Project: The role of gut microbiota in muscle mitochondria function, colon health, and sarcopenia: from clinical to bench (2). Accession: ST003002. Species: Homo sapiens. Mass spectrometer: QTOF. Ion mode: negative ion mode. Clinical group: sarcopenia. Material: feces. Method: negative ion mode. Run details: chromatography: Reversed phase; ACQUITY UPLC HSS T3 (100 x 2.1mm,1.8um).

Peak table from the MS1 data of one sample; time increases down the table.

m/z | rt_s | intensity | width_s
265.918 | 760 | 3.5e2 | 4
200.945 | 760 | 3.3e2 | 3
101.925 | 761 | 3.4e2 | 8
196.885 | 761 | 7.0e2 | 9
257.924 | 762 | 5.2e2 | 15
488.738 | 762 | 4.2e2 | 13
115.921 | 762 | 4.1e2 | 9
134.961 | 762 | 2.4e2 | 3
243.844 | 763 | 7.2e2 | 19
150.938 | 763 | 8.1e2 | 21
178.963 | 763 | 6.7e2 | 4
367.788 | 763 | 6.3e2 | 21
374.805 | 763 | 5.9e2 | 24
212.901 | 763 | 4.0e2 | 28
163.888 | 763 | 3.5e2 | 3
294.891 | 763 | 3.0e2 | 3
352.823 | 764 | 1.0e3 | 20
238.888 | 764 | 7.0e2 | 16
314.875 | 764 | 5.7e2 | 24
183.877 | 764 | 4.8e2 | 54
271.835 | 764 | 4.1e2 | 10
167.905 | 764 | 3.9e2 | 17
259.839 | 764 | 3.6e2 | 5
179.882 | 764 | 9.9e2 | 18
166.910 | 764 | 7.9e2 | 34
218.905 | 764 | 4.2e2 | 15
450.790 | 764 | 3.7e2 | 16
514.891 | 764 | 2.9e2 | 4
196.924 | 765 | 4.1e2 | 22
87.926 | 766 | 5.2e2 | 17
218.886 | 766 | 5.1e2 | 17
332.837 | 766 | 3.0e2 | 3
406.743 | 766 | 2.8e2 | 6
81.954 | 766 | 1.5e3 | 18
178.951 | 766 | 1.1e3 | 26
270.829 | 766 | 1.1e3 | 29
152.918 | 766 | 6.6e2 | 14
390.773 | 766 | 4.1e2 | 16
272.828 | 766 | 3.8e2 | 23
336.857 | 767 | 4.9e2 | 25
250.846 | 767 | 3.5e2 | 10
249.836 | 768 | 4.9e2 | 12
384.760 | 768 | 4.3e2 | 23
162.893 | 768 | 3.5e2 | 5
199.760 | 768 | 3.3e2 | 3
368.790 | 768 | 6.3e2 | 19
95.952 | 768 | 2.9e2 | 9
234.871 | 768 | 2.8e2 | 4
346.814 | 769 | 5.3e2 | 24
345.808 | 769 | 3.3e2 | 7
135.916 | 769 | 3.1e2 | 4
503.701 | 769 | 5.2e2 | 17
198.808 | 769 | 4.1e2 | 10
178.963 | 770 | 6.4e2 | 9
195.878 | 770 | 3.7e2 | 8
245.843 | 770 | 4.3e2 | 17
200.945 | 770 | 3.3e2 | 37
163.888 | 771 | 3.4e2 | 3
209.902 | 773 | 3.1e2 | 7
157.863 | 773 | 4.0e2 | 16
329.841 | 774 | 6.6e2 | 30
249.843 | 774 | 3.8e2 | 3
287.831 | 774 | 4.5e2 | 27
389.769 | 775 | 6.0e2 | 30
180.831 | 775 | 5.0e2 | 48
1036.993 | 776 | 2.6e2 | 8
260.874 | 776 | 2.7e2 | 6
249.846 | 777 | 3.2e2 | 4
172.881 | 777 | 3.0e2 | 9
305.797 | 778 | 6.5e2 | 32
238.889 | 778 | 6.4e2 | 4
221.825 | 778 | 5.0e2 | 11
203.857 | 778 | 4.5e2 | 37
405.828 | 778 | 4.1e2 | 17
152.918 | 778 | 3.3e2 | 6
226.824 | 779 | 3.4e2 | 18
514.891 | 779 | 2.9e2 | 2
189.858 | 780 | 2.6e2 | 4
198.907 | 780 | 3.4e2 | 5
145.862 | 781 | 3.4e2 | 3
181.938 | 781 | 3.4e2 | 9
273.827 | 781 | 2.7e2 | 6
257.819 | 783 | 3.8e2 | 26
214.880 | 783 | 3.0e2 | 7
981.016 | 783 | 3.3e2 | 12
393.893 | 784 | 3.1e2 | 7
249.843 | 784 | 2.9e2 | 4
221.825 | 786 | 5.5e2 | 6
955.968 | 786 | 3.3e2 | 9
226.824 | 786 | 2.6e2 | 5
178.963 | 787 | 3.9e2 | 4
514.891 | 787 | 2.7e2 | 6
195.906 | 787 | 2.6e2 | 7
393.893 | 789 | 3.8e2 | 14
181.937 | 789 | 2.7e2 | 4
172.881 | 790 | 3.1e2 | 7
223.822 | 790 | 3.2e2 | 9
1036.990 | 790 | 3.1e2 | 9
157.863 | 791 | 3.4e2 | 10
249.846 | 791 | 2.5e2 | 3
87.926 | 792 | 2.7e2 | 5
981.015 | 792 | 3.1e2 | 9
194.956 | 792 | 2.9e2 | 3
247.865 | 793 | 2.9e2 | 3
273.827 | 795 | 3.0e2 | 6
168.913 | 797 | 3.4e2 | 7
238.889 | 797 | 3.1e2 | 2
207.967 | 798 | 3.5e2 | 14
208.931 | 799 | 3.6e2 | 4
223.823 | 802 | 3.5e2 | 4
87.926 | 803 | 3.5e2 | 11
180.831 | 803 | 2.8e2 | 3
203.858 | 805 | 4.2e2 | 9
194.956 | 805 | 3.0e2 | 6
181.938 | 806 | 3.4e2 | 7
146.939 | 808 | 3.4e2 | 4
139.873 | 808 | 3.0e2 | 7
96.920 | 809 | 3.5e2 | 3
172.880 | 811 | 2.7e2 | 3
123.902 | 811 | 2.3e2 | 4
81.954 | 812 | 2.9e2 | 5
185.876 | 812 | 4.7e2 | 29
217.861 | 812 | 2.4e2 | 2
223.823 | 813 | 3.7e2 | 6
204.863 | 813 | 2.5e2 | 5
139.873 | 814 | 3.0e2 | 3
273.826 | 814 | 2.9e2 | 3
393.893 | 815 | 3.5e2 | 8
59.015 | 816 | 3.8e2 | 3
955.969 | 817 | 2.6e2 | 4
192.933 | 817 | 3.0e2 | 6
180.830 | 818 | 2.8e2 | 8
186.883 | 818 | 4.8e2 | 33
193.816 | 820 | 4.5e2 | 20
267.938 | 821 | 4.1e2 | 25
194.956 | 822 | 3.5e2 | 3
204.864 | 823 | 3.4e2 | 6
99.926 | 824 | 2.9e2 | 8
139.873 | 825 | 3.0e2 | 13
194.956 | 827 | 2.6e2 | 3
292.896 | 828 | 2.9e2 | 6
87.926 | 829 | 3.0e2 | 8
143.991 | 830 | 2.6e2 | 5
192.933 | 831 | 3.1e2 | 6
183.877 | 832 | 3.3e2 | 6
195.906 | 832 | 3.1e2 | 9
223.822 | 834 | 3.2e2 | 5
173.961 | 834 | 2.8e2 | 4
1036.993 | 836 | 2.6e2 | 5
